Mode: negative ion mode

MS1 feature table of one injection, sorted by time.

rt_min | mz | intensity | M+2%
4.35 | 134.984 | 9.1e0 | -
4.35 | 777.259 | 3.9e1 | -
4.35 | 944.352 | 2.1e1 | -
4.35 | 173.867 | 1.1e1 | -
4.36 | 136.867 | 7.1e0 | -
4.37 | 825.238 | 2.7e1 | -
4.37 | 754.227 | 1.7e1 | -
4.37 | 117.931 | 8.1e0 | -
4.37 | 510.059 | 5.1e0 | -
4.38 | 485.104 | 1.4e1 | -
4.40 | 146.940 | 1.2e1 | -
4.40 | 174.828 | 7.1e0 | -
4.40 | 218.867 | 5.8e0 | -
4.41 | 582.091 | 4.6e1 | -
4.41 | 160.845 | 7.9e0 | -
4.41 | 103.921 | 1.4e1 | -
4.43 | 680.101 | 1.4e1 | -
4.43 | 577.141 | 6.4e0 | -
4.44 | 329.139 | 6.0e1 | -
4.44 | 419.136 | 4.5e1 | -
4.45 | 739.213 | 3.5e1 | -
4.45 | 620.122 | 2.8e1 | -
4.45 | 427.194 | 2.0e1 | -
4.45 | 101.939 | 8.1e0 | -
4.46 | 146.946 | 6.1e0 | -
4.46 | 137.009 | 4.8e1 | -
4.46 | 973.339 | 1.3e1 | -
4.46 | 801.320 | 1.2e1 | -
4.46 | 174.834 | 7.1e0 | -
4.46 | 845.277 | 7.1e0 | -
4.47 | 617.256 | 5.8e1 | -
4.47 | 814.322 | 5.5e1 | -
4.47 | 162.981 | 8.1e0 | -
4.47 | 369.085 | 7.1e0 | -
4.50 | 625.963 | 1.5e1 | -
4.50 | 895.281 | 6.1e0 | -
4.51 | 1025.280 | 4.4e1 | -
4.51 | 979.113 | 2.9e1 | -
4.51 | 152.896 | 2.7e1 | -
4.51 | 285.000 | 2.4e1 | -
